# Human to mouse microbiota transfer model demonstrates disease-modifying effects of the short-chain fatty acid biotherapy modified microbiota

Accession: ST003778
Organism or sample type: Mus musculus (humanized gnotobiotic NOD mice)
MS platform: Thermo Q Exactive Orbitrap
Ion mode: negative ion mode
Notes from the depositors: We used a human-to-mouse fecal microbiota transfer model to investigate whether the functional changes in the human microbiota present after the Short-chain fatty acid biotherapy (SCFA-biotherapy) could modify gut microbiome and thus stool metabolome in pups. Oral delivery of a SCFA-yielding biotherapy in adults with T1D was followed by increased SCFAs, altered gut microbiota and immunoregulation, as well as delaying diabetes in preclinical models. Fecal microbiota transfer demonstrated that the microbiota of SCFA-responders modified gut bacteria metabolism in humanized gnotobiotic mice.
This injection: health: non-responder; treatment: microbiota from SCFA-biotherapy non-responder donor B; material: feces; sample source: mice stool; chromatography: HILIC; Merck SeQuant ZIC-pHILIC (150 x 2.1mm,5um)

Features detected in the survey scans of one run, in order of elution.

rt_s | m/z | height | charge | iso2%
756 | 281.1255 | 3.6e5 | - | -
756 | 199.0247 | 3.6e5 | - | -
756 | 243.0983 | 3.5e5 | - | -
756 | 366.1386 | 3.3e5 | - | -
756 | 257.0430 | 3.2e5 | - | -
756 | 87.0086 | 3.2e5 | - | -
756 | 127.8972 | 2.8e5 | - | -
757 | 300.1201 | 1.3e6 | 1 | -
757 | 159.0408 | 4.8e5 | - | -
757 | 160.0978 | 4.3e5 | - | -
757 | 132.0301 | 3.5e5 | - | -
757 | 336.0682 | 2.9e5 | - | -
758 | 409.0416 | 2.8e6 | - | -
758 | 320.1725 | 1.1e6 | - | -
758 | 268.0830 | 9.8e5 | - | -
758 | 287.1245 | 6.2e5 | - | -
758 | 215.0670 | 5.4e5 | - | -
758 | 89.0239 | 4.8e5 | - | -
758 | 227.0668 | 4.1e5 | - | -
758 | 272.1332 | 4.0e5 | - | -
758 | 333.0282 | 3.6e5 | - | -
758 | 308.0769 | 3.1e5 | - | -
758 | 295.0668 | 3.0e5 | - | -
758 | 464.1876 | 2.8e5 | - | -
759 | 228.9315 | 2.7e6 | - | -
759 | 163.0610 | 1.8e6 | - | -
759 | 293.1079 | 1.0e6 | 1 | -
759 | 381.1391 | 9.2e5 | - | -
759 | 276.0730 | 5.4e5 | - | -
759 | 325.1004 | 5.1e5 | - | -
759 | 215.0327 | 4.1e5 | - | -
759 | 470.2650 | 3.9e5 | - | -
759 | 339.0717 | 3.9e5 | - | -
759 | 287.0517 | 3.7e5 | - | -
759 | 361.0925 | 3.4e5 | - | -
760 | 168.0776 | 1.8e6 | - | -
760 | 175.0720 | 8.4e5 | - | -
760 | 120.0697 | 8.0e5 | - | -
760 | 431.0235 | 7.9e5 | - | -
760 | 234.0977 | 5.6e5 | - | -
760 | 213.0879 | 5.5e5 | - | -
760 | 356.1206 | 4.7e5 | - | -
760 | 208.0701 | 3.4e5 | - | -
760 | 182.0126 | 3.3e5 | - | -
760 | 122.9751 | 2.7e5 | - | -
761 | 155.0018 | 2.2e6 | - | -
761 | 257.0778 | 8.4e5 | - | -
761 | 389.1678 | 6.7e5 | - | -
761 | 298.1048 | 3.1e5 | - | -
761 | 144.0665 | 3.0e5 | - | -
762 | 271.1297 | 2.6e6 | - | -
762 | 252.0879 | 7.1e5 | - | -
762 | 266.0779 | 6.9e5 | - | -
762 | 288.0720 | 4.1e5 | - | -
762 | 244.0209 | 3.7e5 | - | -
762 | 265.0414 | 3.6e5 | - | -
762 | 255.0985 | 2.7e5 | - | -
762 | 330.0606 | 2.5e6 | 1 | -
762 | 282.0838 | 1.3e6 | - | -
763 | 191.0559 | 2.7e6 | 1 | -
763 | 303.1193 | 1.5e6 | 1 | -
763 | 245.0429 | 6.5e5 | - | -
763 | 283.0936 | 5.9e5 | - | -
763 | 225.0493 | 5.6e5 | - | -
763 | 272.9216 | 3.5e5 | - | -
763 | 292.1665 | 3.1e5 | - | -
764 | 178.0719 | 2.7e6 | 1 | -
764 | 405.0705 | 1.9e6 | - | -
764 | 286.1883 | 1.8e6 | 1 | -
764 | 297.1204 | 7.2e5 | - | -
764 | 352.0424 | 5.6e5 | - | -
764 | 371.0978 | 3.8e5 | - | -
764 | 218.0546 | 3.7e5 | - | -
764 | 341.0882 | 3.5e5 | - | -
765 | 391.1346 | 4.2e5 | - | -
765 | 334.8958 | 4.0e5 | - | -
765 | 304.0662 | 2.9e5 | - | -
765 | 151.0510 | 2.8e5 | - | -
766 | 373.1243 | 5.8e5 | - | -
766 | 218.1031 | 4.2e5 | - | -
767 | 122.0246 | 7.3e5 | - | -
767 | 403.0868 | 2.8e5 | - | -
768 | 196.0724 | 9.3e5 | - | -
768 | 299.0871 | 6.3e5 | - | -
768 | 318.0825 | 4.4e5 | - | -
768 | 345.2136 | 4.1e5 | - | -
768 | 140.9655 | 3.8e5 | - | -
768 | 156.0778 | 3.3e5 | - | -
769 | 194.0433 | 1.3e6 | - | -
769 | 288.1221 | 1.2e6 | - | -
769 | 154.0619 | 9.8e5 | - | -
769 | 193.0714 | 5.5e5 | - | -
769 | 152.0828 | 4.8e5 | - | -
769 | 347.1114 | 4.1e5 | - | -
770 | 94.9804 | 1.8e6 | - | -
770 | 296.0999 | 1.8e6 | - | -
770 | 117.0191 | 4.6e5 | - | -
770 | 315.2035 | 3.7e5 | - | -
770 | 126.9048 | 3.6e5 | - | -
770 | 428.1766 | 2.9e5 | - | -
